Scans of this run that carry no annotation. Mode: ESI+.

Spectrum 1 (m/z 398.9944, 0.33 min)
Large, > 20 %	198.9853 / 240.9961 / 259.0065 / 301.0169
Medium, 5–20 %	180.9748 / 199.9872 / 216.9960
Small, ≤ 5 %	180.9046 / 241.9977 / 319.0273

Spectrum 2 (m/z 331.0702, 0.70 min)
Large, > 20 %	185.0120 / 203.0228 / 221.0337 / 331.0696
Small, ≤ 5 %	72.0812 / 159.0336 / 186.1247 / 204.0263

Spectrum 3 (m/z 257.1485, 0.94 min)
Large, > 20 %	140.0683
Medium, 5–20 %	86.0415 / 144.1566 / 167.0170 / 168.8091 / 172.0762

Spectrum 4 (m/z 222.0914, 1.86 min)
Large, > 20 %	222.0919
Medium, 5–20 %	58.0656
Small, ≤ 5 %	102.0917 / 110.1495 / 123.1167 / 198.2065

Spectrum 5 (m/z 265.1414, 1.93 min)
Large, > 20 %	221.0559 / 247.0714 / 265.1403
Medium, 5–20 %	72.0811 / 177.0661 / 219.0763
Small, ≤ 5 %	106.8848 / 149.1003

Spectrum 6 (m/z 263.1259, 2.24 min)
Large, > 20 %	116.0707 / 120.0810 / 263.1243
Medium, 5–20 %	70.0656
Small, ≤ 5 %	55.9628

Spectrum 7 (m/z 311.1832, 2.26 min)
Large, > 20 %	311.1851
Medium, 5–20 %	101.0598 / 123.0437 / 201.0544 / 227.0704
Small, ≤ 5 %	55.0548 / 57.0661 / 85.0286 / 164.8242 / 193.0971 / 212.2045 / 293.0826

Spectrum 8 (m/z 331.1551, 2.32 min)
Large, > 20 %	331.1570
Medium, 5–20 %	54.0836 / 55.9511 / 86.0964 / 149.0594 / 150.0568 / 233.9834

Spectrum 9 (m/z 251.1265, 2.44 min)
Large, > 20 %	251.1255
Medium, 5–20 %	81.0703 / 102.0914 / 116.1070 / 119.1096 / 173.0962 / 193.0811 / 215.1070 / 233.1165 / 234.1129
Small, ≤ 5 %	53.9495

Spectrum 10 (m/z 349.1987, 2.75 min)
Large, > 20 %	349.1991
Medium, 5–20 %	84.0809
Small, ≤ 5 %	175.0036

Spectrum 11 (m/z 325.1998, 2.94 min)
Large, > 20 %	325.2005
Medium, 5–20 %	81.0703 / 107.0492 / 107.0862 / 109.0647 / 111.0805 / 126.0912 / 130.0862 / 151.0744 / 163.0382 / 237.1104 / 289.1788 / 308.2222
Small, ≤ 5 %	51.0495 / 57.9279 / 67.0549

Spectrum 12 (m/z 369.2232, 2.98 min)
Large, > 20 %	209.0784 / 300.1237 / 307.0938 / 323.0891 / 369.2254
Medium, 5–20 %	114.0862 / 123.9677 / 181.0820 / 183.0636 / 280.0213 / 293.0813 / 301.1713 / 308.0945 / 324.0908 / 337.6627 / 351.0840

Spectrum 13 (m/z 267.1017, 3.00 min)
Large, > 20 %	107.0492 / 221.0964 / 225.0912 / 249.0908 / 267.0995
Medium, 5–20 %	119.0490 / 123.0439 / 131.0492 / 145.0650 / 173.0590 / 179.0858 / 207.0807 / 210.0676 / 231.0802 / 239.1070 / 249.1444
Small, ≤ 5 %	55.0182 / 117.0697 / 149.0597 / 183.0798 / 197.0959 / 221.1165 / 222.1001 / 226.0945 / 248.1252 / 248.1649 / 249.1141 / 250.0939

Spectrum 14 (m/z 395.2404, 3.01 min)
Large, > 20 %	395.2455
Medium, 5–20 %	55.0548 / 63.9834 / 86.0966 / 221.2587 / 235.1079 / 318.1577 / 339.9159

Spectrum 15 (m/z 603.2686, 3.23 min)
Large, > 20 %	245.0695 / 263.0807 / 415.1646
Medium, 5–20 %	125.8428 / 125.8949 / 170.9550 / 227.0587 / 297.7409 / 416.1701 / 522.2518
Small, ≤ 5 %	53.8967

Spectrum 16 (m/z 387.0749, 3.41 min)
Large, > 20 %	52.9031 / 54.9267 / 72.0812 / 144.0189 / 147.0003 / 182.9916 / 249.0446 / 254.3148 / 261.1337 / 340.0294 / 343.0874 / 368.2142 / 369.0627 / 387.0747

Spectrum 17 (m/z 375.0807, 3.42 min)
Large, > 20 %	331.0924 / 375.0814
Medium, 5–20 %	87.0695 / 137.9724 / 156.0762 / 183.9017 / 184.9082 / 219.1742 / 225.1240 / 248.0524 / 278.1762 / 298.0396 / 314.1443 / 332.0964 / 357.0698

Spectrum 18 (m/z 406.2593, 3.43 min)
Large, > 20 %	406.2617
Medium, 5–20 %	53.9150 / 58.0151 / 69.9430 / 222.9479 / 288.1966 / 306.2076 / 389.1938 / 398.0735

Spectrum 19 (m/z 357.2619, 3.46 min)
Large, > 20 %	357.2616
Medium, 5–20 %	81.0701 / 95.0863 / 107.0858 / 137.0573 / 209.0785 / 283.1131 / 339.0603

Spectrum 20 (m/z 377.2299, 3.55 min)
Large, > 20 %	53.0701 / 61.9316 / 69.0446 / 129.1212 / 213.9838 / 258.0926 / 337.1054

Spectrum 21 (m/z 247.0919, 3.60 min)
Large, > 20 %	247.0928
Medium, 5–20 %	67.0548 / 79.0546 / 81.0703 / 91.0545 / 95.0856 / 105.0705 / 117.0701 / 119.0857 / 121.0652 / 124.0875 / 131.0859 / 133.1010 / 145.0650 / 145.1009 / 149.0969 / 159.1170 / 201.1269 / 207.0328 / 225.0426 / 229.1229 / 229.1598
Small, ≤ 5 %	147.1174 / 195.8095 / 214.0762

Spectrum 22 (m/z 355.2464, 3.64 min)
Large, > 20 %	355.2458
Small, ≤ 5 %	53.9762 / 87.8767 / 93.0700 / 105.0461 / 121.1016 / 137.8788 / 179.1030 / 333.0624

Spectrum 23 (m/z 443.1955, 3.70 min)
Large, > 20 %	241.0749 / 259.0857 / 277.0963 / 443.1958
Medium, 5–20 %	260.0898
Small, ≤ 5 %	118.0864 / 160.0965 / 278.0988 / 302.1964

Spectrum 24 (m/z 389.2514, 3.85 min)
Large, > 20 %	389.2513
Small, ≤ 5 %	63.0012 / 79.0545 / 86.0602 / 93.1141 / 104.0702 / 153.8859

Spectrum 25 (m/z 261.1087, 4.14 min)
Large, > 20 %	261.1083
Medium, 5–20 %	67.0547 / 81.0699 / 93.0702 / 107.0853 / 119.0855 / 135.0805 / 243.1759
Small, ≤ 5 %	52.0697 / 95.0856 / 119.0165 / 121.1012 / 203.1049 / 231.7807 / 252.8737

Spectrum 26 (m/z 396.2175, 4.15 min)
Large, > 20 %	131.0494 / 230.1540 / 378.2055 / 396.2136
Medium, 5–20 %	103.0544 / 107.0495 / 228.1599 / 248.1653 / 379.2102
Small, ≤ 5 %	79.0547 / 84.0493 / 93.0701 / 105.0707 / 153.0503 / 209.0785 / 210.1493 / 223.0945 / 225.2024 / 350.2326 / 379.2985

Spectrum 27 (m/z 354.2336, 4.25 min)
Large, > 20 %	354.2325
Medium, 5–20 %	78.9014 / 121.1016 / 123.0419 / 197.0766 / 218.7796 / 336.2220

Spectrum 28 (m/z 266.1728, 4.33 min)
Large, > 20 %	266.1726
Medium, 5–20 %	81.0699 / 93.0700 / 95.0856 / 121.1008 / 209.0781 / 220.1697
Small, ≤ 5 %	165.0555 / 189.1645 / 191.1485

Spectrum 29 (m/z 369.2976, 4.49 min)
Large, > 20 %	369.2989
Medium, 5–20 %	209.0788
Small, ≤ 5 %	62.0053 / 123.0417 / 137.0592 / 146.9633 / 278.0091 / 287.1178 / 312.9796 / 352.2484

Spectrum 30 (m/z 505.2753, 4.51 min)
Large, > 20 %	275.1233
Medium, 5–20 %	253.1416 / 276.1265 / 386.2695 / 467.2569
Small, ≤ 5 %	101.0597 / 149.1326 / 291.1382 / 368.2590 / 387.2719 / 404.2836

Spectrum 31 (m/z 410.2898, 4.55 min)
Large, > 20 %	118.0863 / 410.2930
Medium, 5–20 %	55.0414 / 81.0703 / 84.0811 / 93.0697 / 95.0493 / 95.0857 / 100.0756 / 101.0598 / 109.1012 / 110.0730 / 112.0759 / 116.9212 / 119.0853 / 137.0960 / 146.9632 / 168.1021 / 181.0844 / 186.1490 / 224.1423 / 392.2815

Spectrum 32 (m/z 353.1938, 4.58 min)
Large, > 20 %	353.1931
Medium, 5–20 %	81.0702 / 123.0421 / 193.0845 / 335.2175
Small, ≤ 5 %	69.0339 / 69.0704 / 83.0131 / 104.0738 / 107.0854 / 121.1010 / 123.1172 / 283.8350 / 314.7158

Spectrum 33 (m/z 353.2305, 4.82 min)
Large, > 20 %	353.2271
Medium, 5–20 %	69.9982 / 83.0607 / 95.0857 / 101.1387 / 125.0963 / 158.0287 / 193.0841 / 209.0779 / 335.2189

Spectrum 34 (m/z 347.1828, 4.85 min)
Large, > 20 %	113.0597 / 347.1830
Medium, 5–20 %	55.0120 / 250.0977 / 261.1497 / 271.0968

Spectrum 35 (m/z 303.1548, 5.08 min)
Large, > 20 %	303.1557
Medium, 5–20 %	81.0700 / 95.0860 / 137.9811 / 257.1281

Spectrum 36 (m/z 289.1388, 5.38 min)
Large, > 20 %	289.1388
Medium, 5–20 %	90.9768 / 220.9348
Small, ≤ 5 %	81.0700 / 82.0244 / 177.0238 / 247.1682

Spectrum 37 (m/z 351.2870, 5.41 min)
Large, > 20 %	351.2875
Medium, 5–20 %	123.0415 / 293.1364
Small, ≤ 5 %	89.1163 / 95.0856 / 96.8894 / 99.8976 / 99.9841 / 116.0318 / 137.0589 / 190.0425 / 277.1420

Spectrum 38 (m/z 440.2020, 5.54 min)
Large, > 20 %	123.0415 / 440.2029
Medium, 5–20 %	83.1021 / 99.0452 / 204.0886 / 215.9303 / 218.2413 / 301.1573

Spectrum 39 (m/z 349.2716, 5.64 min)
Large, > 20 %	349.2720
Medium, 5–20 %	293.2088
Small, ≤ 5 %	105.1221 / 117.0104 / 224.1498

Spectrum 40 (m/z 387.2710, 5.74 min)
Large, > 20 %	115.0367 / 387.2732
Medium, 5–20 %	61.8883 / 123.0419 / 181.0835 / 249.8749

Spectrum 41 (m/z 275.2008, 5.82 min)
Large, > 20 %	88.0761 / 91.0545 / 105.0700 / 107.0857 / 119.0854 / 121.1012 / 133.1014 / 137.0964 / 147.1166 / 159.1167 / 275.2010
Medium, 5–20 %	61.9271 / 70.0455 / 70.0656 / 81.0701 / 95.0860 / 103.9512 / 106.0864 / 127.0581 / 131.0855 / 145.1016 / 161.1328 / 182.7951 / 217.1592 / 257.1889

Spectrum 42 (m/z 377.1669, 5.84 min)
Large, > 20 %	56.9654 / 170.9635 / 188.9742 / 295.1951 / 299.1901 / 313.2063 / 317.2007 / 377.1671
Medium, 5–20 %	152.9534 / 281.1797 / 300.1948 / 359.1575
Small, ≤ 5 %	61.9318 / 75.9212 / 122.1572 / 167.8904 / 198.9580 / 303.2191

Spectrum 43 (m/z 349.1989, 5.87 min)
Large, > 20 %	349.1993
Small, ≤ 5 %	119.0868 / 213.7532 / 258.9192 / 315.3337

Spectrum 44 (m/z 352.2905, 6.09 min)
Large, > 20 %	352.2898
Medium, 5–20 %	52.9372 / 68.8870 / 123.0413 / 295.2235 / 338.9738

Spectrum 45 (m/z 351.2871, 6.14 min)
Large, > 20 %	351.2877
Medium, 5–20 %	123.0423 / 161.0490 / 179.0681 / 202.1067 / 235.0915 / 237.1115 / 293.1372 / 303.7612
Small, ≤ 5 %	55.9769 / 78.0185

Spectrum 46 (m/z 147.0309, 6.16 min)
Large, > 20 %	123.9646 / 124.0151
Medium, 5–20 %	122.0192 / 142.0257
Small, ≤ 5 %	64.9277 / 97.0077 / 147.0311

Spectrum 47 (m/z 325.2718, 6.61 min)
Large, > 20 %	325.2716
Medium, 5–20 %	81.0702 / 95.0857 / 109.1014 / 121.1015 / 123.0418 / 171.0138 / 181.0838 / 209.0788 / 237.1106 / 267.1206 / 273.7284 / 301.1275 / 303.1805
Small, ≤ 5 %	64.9779

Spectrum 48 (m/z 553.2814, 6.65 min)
Large, > 20 %	553.2826
Medium, 5–20 %	423.2582 / 523.2710
Small, ≤ 5 %	79.0297 / 83.9904 / 93.9450 / 380.3448 / 398.0092 / 435.2127 / 480.2527

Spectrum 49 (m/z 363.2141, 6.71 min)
Large, > 20 %	363.2145
Medium, 5–20 %	84.8905 / 90.9768

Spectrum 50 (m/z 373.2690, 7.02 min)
Large, > 20 %	373.2694
Medium, 5–20 %	283.2636 / 284.2657
Small, ≤ 5 %	53.1261 / 53.4805 / 63.2938 / 76.5040 / 109.4956 / 154.4914 / 288.5455

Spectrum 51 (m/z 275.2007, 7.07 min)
Large, > 20 %	105.0701 / 107.0856 / 119.0858 / 133.1008 / 145.1016 / 147.1167 / 275.2007
Medium, 5–20 %	57.0704 / 69.0701 / 70.0657 / 73.0971 / 79.0548 / 79.8890 / 81.0700 / 81.9679 / 88.0758 / 91.0543 / 93.0698 / 95.0859 / 106.0863 / 106.8870 / 106.9604 / 121.1021 / 135.1171 / 149.1323 / 159.1168 / 176.8635 / 230.2672

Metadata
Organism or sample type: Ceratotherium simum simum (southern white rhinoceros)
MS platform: Q Exactive
Study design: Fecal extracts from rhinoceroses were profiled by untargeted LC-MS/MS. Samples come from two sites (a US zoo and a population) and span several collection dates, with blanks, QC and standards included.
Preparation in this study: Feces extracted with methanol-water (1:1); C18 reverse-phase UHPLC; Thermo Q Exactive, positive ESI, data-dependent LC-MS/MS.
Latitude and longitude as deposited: 32.88 N, 117.23 W
Health: healthy
Material: feces
Setting: zoo
Sex: female
Extract: methanol-water (1:1)
Method: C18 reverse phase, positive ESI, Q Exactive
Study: SD Zoo - Rhino fecal samples 2019
Keywords: Rhino, fecal
